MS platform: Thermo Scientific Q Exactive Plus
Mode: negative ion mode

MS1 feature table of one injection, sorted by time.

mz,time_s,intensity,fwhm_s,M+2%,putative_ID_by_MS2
462.286,646,1.8e6,3,2,
613.286,646,1.4e6,3,7,C30H45O13-
471.242,651,3.8e6,4,3,
285.041,651,2.3e6,4,2,
1133.560,653,7.7e6,3,23,
327.218,657,7.4e6,3,2,
315.051,666,2.5e6,4,2,C16H11O7-
1147.540,666,2.0e6,4,23,
453.286,667,1.4e7,3,5,
407.280,667,1.1e7,3,4,
464.302,667,4.2e6,3,5,
809.456,667,2.2e6,4,14,
597.291,669,3.7e6,4,8,C30H45O12-
89.024,670,1.5e6,29,-,
772.434,670,1.5e6,2,11,
471.242,671,1.9e7,4,3,
528.264,674,3.5e7,4,4,
1133.560,674,1.6e7,3,22,
830.925,674,1.8e6,2,-,
357.062,676,8.3e6,3,3,
487.237,677,3.6e6,3,3,
553.338,679,4.9e6,2,7,
329.233,679,2.3e6,4,2,
935.374,679,1.5e6,3,17,
772.435,680,2.2e6,3,11,
401.088,681,3.1e7,3,4,
1117.565,683,1.9e6,3,23,
399.148,683,1.5e6,4,4,C19H27O7S-
971.523,684,1.8e6,3,19,
491.119,685,2.9e7,3,5,
112.986,685,1.7e6,62,-,
508.109,685,1.6e6,4,5,
624.339,686,1.5e6,3,8,C32H50NO11-
445.114,687,1.4e6,3,-,
510.253,687,1.2e7,3,3,C26H40NO7S-
254.623,687,2.3e6,4,-,
355.167,687,1.7e6,4,-,
610.359,688,1.5e8,3,8,
678.346,688,1.4e6,3,9,C33H53NNaO12-
971.523,689,2.0e6,4,17,
569.333,690,5.6e7,3,7,
535.146,690,3.3e6,3,5,
89.024,690,1.4e6,45,-,
1068.651,691,2.9e6,2,26,
498.289,691,2.2e8,4,4,
997.625,691,3.8e6,3,26,
464.302,692,2.0e8,4,5,C26H42NO6-
963.636,692,2.3e7,3,22,
929.664,692,1.8e7,2,21,
913.669,693,4.9e6,3,19,
448.307,694,6.6e7,3,5,
1117.565,695,3.2e6,3,24,
579.171,695,2.8e6,3,7,
469.226,695,1.3e6,4,-,
287.223,695,1.5e6,4,-,
355.167,698,8.2e6,3,-,
471.242,698,3.5e6,3,3,
623.198,698,2.6e6,3,8,
453.285,699,3.7e6,3,5,
407.280,699,3.1e6,3,3,
971.522,701,9.4e6,3,17,
667.224,701,2.5e6,3,9,
711.251,703,2.0e6,3,9,
755.299,704,1.6e6,3,10,
405.264,707,2.9e6,4,3,
955.528,707,2.0e6,3,-,
715.391,707,1.8e6,3,11,
957.543,707,1.6e6,5,15,
556.331,708,4.1e6,3,4,
451.270,709,7.1e6,4,4,C25H39O7-
987.555,709,4.5e6,3,18,C50H83O19-
941.548,709,3.7e6,3,17,C49H81O17-
795.476,711,1.8e6,3,13,
556.331,712,8.8e6,3,5,
809.456,717,6.1e6,3,14,
795.476,719,6.5e7,3,13,
88.386,719,3.3e6,3,-,
471.242,719,4.6e7,3,3,
841.507,719,1.4e6,3,14,
453.285,720,6.1e6,3,4,
611.380,720,2.2e6,3,9,
553.338,724,1.5e8,4,7,
1107.705,724,6.7e6,2,26,
616.333,724,3.0e6,4,7,
638.354,724,2.0e6,4,7,
621.325,724,1.7e6,4,8,
294.619,724,1.7e6,11,-,
765.464,724,1.6e6,3,12,
328.162,725,2.0e6,5,-,
483.332,725,5.5e6,3,5,
651.411,726,1.8e6,3,10,C36H59O10-
793.461,728,1.9e6,3,-,
515.305,730,3.2e6,3,4,
227.129,731,1.9e6,3,-,
779.481,732,2.4e7,4,13,
328.162,732,1.0e7,4,-,
657.331,732,4.6e6,4,9,
1187.769,733,2.9e6,3,24,
453.285,734,2.2e8,3,5,
407.280,734,1.6e8,3,4,
815.591,734,1.4e8,3,15,
470.276,734,7.1e6,3,4,
492.296,734,4.2e6,3,5,
837.598,734,3.6e6,3,14,
90.621,734,3.2e6,2,-,
443.257,734,2.2e6,3,36,
116.928,734,1.9e6,12,-,
475.267,734,1.8e6,4,4,C25H40NaO7-
856.643,735,1.4e7,3,16,
231.932,735,1.4e6,10,-,
448.307,736,2.8e8,3,5,
897.672,736,5.2e7,3,18,
511.302,736,4.0e6,4,-,
99.738,736,3.0e6,2,-,
533.323,736,2.0e6,3,7,
548.232,736,2.0e6,4,8,
99.850,736,1.7e6,2,-,
919.655,736,1.4e6,2,17,
516.294,737,1.7e6,4,5,
371.077,737,2.4e6,3,-,
437.291,739,8.1e7,3,4,
391.285,739,8.8e6,3,4,
799.596,739,2.3e6,3,-,
497.348,739,2.1e6,11,4,
459.273,739,1.4e6,4,-,C25H40NaO6-
549.104,741,1.0e7,4,7,
112.986,741,1.9e6,49,-,
515.305,742,5.5e6,4,3,
823.435,742,4.1e6,3,13,
759.310,743,1.7e6,3,11,
593.130,743,1.1e7,4,8,C30H25O13-
921.538,743,2.4e6,4,18,
293.176,743,1.8e6,4,-,
591.318,744,1.5e7,3,8,C33H43N4O6-
809.456,745,2.2e7,3,13,
633.400,745,1.1e7,3,9,
267.124,745,1.8e6,3,-,C14H19O5-
683.162,746,2.9e6,3,9,
611.380,748,1.6e6,4,8,
311.223,749,6.1e6,3,-,C18H31O4-
459.202,749,3.3e6,2,5,
437.291,755,1.5e7,3,4,
391.285,755,1.7e6,3,-,
905.543,756,1.4e6,3,17,
435.275,757,3.9e6,3,-,
112.986,757,2.1e6,14,-,
474.263,758,2.6e6,3,4,
239.129,760,2.5e6,2,-,C13H19O4-
112.986,760,2.3e6,3,-,
459.203,764,1.3e7,3,5,
793.461,764,4.6e6,3,13,
112.986,764,2.5e6,8,-,
474.263,764,1.7e6,4,-,
116.929,764,1.7e6,28,-,
313.239,765,1.2e7,3,2,
398.255,765,1.6e6,3,-,C21H36NO6-
194.082,765,3.6e6,4,-,
562.315,766,2.7e6,3,6,
741.146,768,1.6e6,3,11,
112.986,770,2.4e6,2,-,
489.131,770,2.0e6,2,-,
785.195,770,1.5e6,2,13,
112.986,775,2.5e6,5,1,
647.380,776,2.9e6,2,10,Olean-12-en-28-oic acid; 3-(beta-D-glucopyranuronosyloxy)-23-hydroxy-; (3beta;5xi;9xi;18xi)-; C36H56O10 [M-H]-
553.143,777,1.8e6,3,-,
476.278,778,1.6e6,3,-,LPE 18:2; C23H44NO7P [M-H]-
116.929,778,1.5e6,7,-,
631.385,778,1.3e6,3,10,C36H55O9-
564.331,778,2.2e6,3,-,LPC 18:2; C26H50NO7P [M+HCOO]-
653.151,778,1.5e6,3,-,
482.252,778,1.5e6,4,-,
438.263,779,2.3e6,4,-,
437.291,780,2.2e8,3,4,C25H41O6-
783.600,780,1.7e8,3,15,
391.285,780,2.6e7,3,4,
805.583,780,7.3e6,4,15,
476.301,780,3.5e6,5,7,
116.929,780,2.2e6,19,-,
535.310,780,1.5e6,4,-,
454.281,780,1.4e6,4,-,
481.353,782,7.5e6,3,6,
459.273,782,2.7e6,7,4,C25H40NaO6-
617.155,782,1.6e6,3,-,
476.278,783,1.3e7,6,4,
293.212,784,3.4e6,3,-,
617.405,784,1.6e6,3,9,C36H57O8-
564.330,785,1.8e7,3,6,
315.254,785,2.0e6,3,-,
553.143,785,1.4e6,4,-,
435.275,786,6.5e6,3,-,C25H39O6-
533.121,787,4.6e6,3,3,
112.986,787,2.8e6,3,-,
631.385,788,1.3e6,3,11,
535.310,789,5.4e6,5,4,
452.278,791,4.1e6,4,4,LPE 16:0; C21H44NO7P [M-H]-
112.986,791,2.9e6,4,-,
597.133,791,4.3e6,3,3,
265.148,791,4.0e6,6,5,
595.289,791,1.9e6,4,7,LPI 18:2; C27H49O12P [M-H]-
636.144,791,1.3e6,3,-,
